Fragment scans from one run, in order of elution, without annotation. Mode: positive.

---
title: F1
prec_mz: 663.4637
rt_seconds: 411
mz_array: [608.3899, 607.3925, 553.3341, 552.3276, 551.3255, 497.2618, 496.2684, 495.2646, 441.2021, 440.2042, 439.2008, 384.1393, 383.1396, 363.1705, 328.0772, 327.0734, 308.1193, 307.1083, 251.0490]
intensity_array: [10, 37, 5, 30, 99, 4, 32, 100, 4, 18, 60, 10, 49, 3, 4, 11, 2, 6, 7]

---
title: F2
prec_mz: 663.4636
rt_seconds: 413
mz_array: [663.4564, 608.3894, 607.3855, 553.3253, 552.3301, 551.3235, 498.2653, 497.2712, 496.2642, 495.2610, 441.2027, 440.2043, 439.1997, 384.1364, 383.1372, 363.1738, 328.0852, 327.0747, 307.1069, 251.0483, 147.1182]
intensity_array: [4, 17, 30, 4, 27, 69, 2, 4, 31, 100, 3, 17, 69, 6, 36, 3, 2, 13, 3, 2, 2]

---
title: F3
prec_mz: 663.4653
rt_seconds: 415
mz_array: [609.3975, 608.3965, 607.3929, 553.3298, 552.3332, 551.3300, 497.2713, 496.2696, 495.2664, 441.2116, 440.2077, 439.2038, 384.1441, 383.1418, 363.1717, 327.0782, 307.1096, 251.0494, 147.1148]
intensity_array: [4, 9, 30, 5, 19, 79, 7, 27, 100, 2, 18, 66, 8, 31, 2, 8, 3, 2, 2]

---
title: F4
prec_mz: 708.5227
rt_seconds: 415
mz_array: [705.5040, 664.4326, 663.4502, 609.4028, 608.4000, 608.0427, 607.3928, 552.3267, 551.3234, 497.2725, 496.2711, 495.2675, 441.1978, 440.2017, 439.2027, 383.1339, 327.0760, 326.2742, 249.0443, 194.0746]
intensity_array: [8, 12, 27, 21, 28, 5, 84, 25, 100, 7, 25, 91, 7, 12, 29, 14, 9, 10, 7, 10]

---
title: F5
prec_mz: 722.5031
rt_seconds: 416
mz_array: [703.4331, 687.4379, 686.4481, 685.4393, 684.2496, 683.2261, 664.4518, 663.4538, 613.3737, 609.3961, 608.3934, 607.3958, 561.3424, 552.3268, 551.3286, 497.3009, 496.2628, 495.2626, 490.3461, 440.2156, 439.2042, 384.1419, 383.1398, 381.3237, 367.3271, 363.1853, 262.1688, 147.1157]
intensity_array: [3, 3, 16, 100, 3, 4, 4, 13, 3, 5, 9, 39, 4, 10, 38, 4, 26, 46, 4, 7, 18, 3, 15, 3, 3, 4, 3, 3]

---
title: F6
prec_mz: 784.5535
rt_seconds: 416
mz_array: [730.4906, 664.4758, 663.4601, 608.4088, 607.3907, 552.3328, 551.3301, 505.3252, 496.2502, 495.2711, 439.2088, 413.2704, 343.1352, 125.0931, 124.0920, 123.1061, 122.0993, 118.1211, 79.0643]
intensity_array: [9, 5, 8, 5, 6, 6, 9, 5, 7, 10, 16, 6, 9, 10, 34, 16, 100, 6, 7]

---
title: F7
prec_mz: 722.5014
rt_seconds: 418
mz_array: [693.4030, 686.4234, 685.4412, 685.2468, 684.2421, 683.2396, 664.4573, 663.4515, 629.1840, 609.3946, 608.3974, 607.7978, 607.3884, 552.3258, 551.3392, 510.1924, 496.2643, 495.2648, 439.2044, 395.4820, 385.0934, 384.1362, 383.1442, 333.0573, 302.9773, 279.1134, 241.2016, 123.0913]
intensity_array: [7, 9, 100, 8, 10, 29, 4, 14, 4, 5, 10, 4, 30, 9, 22, 3, 9, 33, 34, 5, 3, 5, 10, 3, 4, 3, 5, 5]

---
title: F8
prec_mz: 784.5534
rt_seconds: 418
mz_array: [663.4665, 607.4075, 552.3260, 551.3239, 495.2531, 454.3907, 450.2155, 439.1934, 426.2000, 415.2699, 414.2876, 413.2630, 403.3929, 124.0921, 123.0995, 122.0991, 118.0939]
intensity_array: [7, 8, 5, 7, 18, 6, 5, 8, 10, 7, 8, 10, 9, 21, 16, 100, 10]

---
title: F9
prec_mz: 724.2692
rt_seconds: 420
mz_array: [687.4364, 686.4437, 685.4382, 685.2361, 683.2325, 667.2074, 663.4583, 608.3980, 607.3962, 552.3300, 551.3305, 496.2701, 495.2662, 439.2024]
intensity_array: [2, 28, 100, 4, 9, 2, 3, 2, 9, 4, 12, 6, 8, 5]

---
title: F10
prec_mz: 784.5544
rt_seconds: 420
mz_array: [607.4085, 552.3243, 551.3203, 496.3233, 495.2706, 413.2652, 394.2940, 393.3006, 393.1537, 124.0889, 123.0962, 122.0985]
intensity_array: [5, 15, 4, 6, 13, 32, 6, 15, 7, 11, 14, 100]

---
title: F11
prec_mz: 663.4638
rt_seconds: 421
mz_array: [663.4564, 608.3953, 607.3912, 553.3346, 552.3328, 551.3307, 497.2698, 496.2689, 495.2664, 440.2075, 439.2031, 384.1456, 383.1405, 363.1719, 327.0793, 307.1064, 251.0534, 147.1161]
intensity_array: [6, 14, 22, 5, 20, 81, 4, 33, 100, 17, 59, 5, 35, 2, 12, 4, 3, 2]

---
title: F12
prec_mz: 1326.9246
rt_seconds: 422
mz_array: [665.4631, 664.4607, 663.4572, 609.3983, 608.3933, 607.3922, 552.3328, 551.3265, 495.2668]
intensity_array: [8, 39, 100, 2, 11, 34, 4, 14, 3]

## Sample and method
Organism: Pseudomonas aeruginosa
Acquired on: microTOF LC
Extract: ethyl acetate/methanol
Strain: PA14
Genotype: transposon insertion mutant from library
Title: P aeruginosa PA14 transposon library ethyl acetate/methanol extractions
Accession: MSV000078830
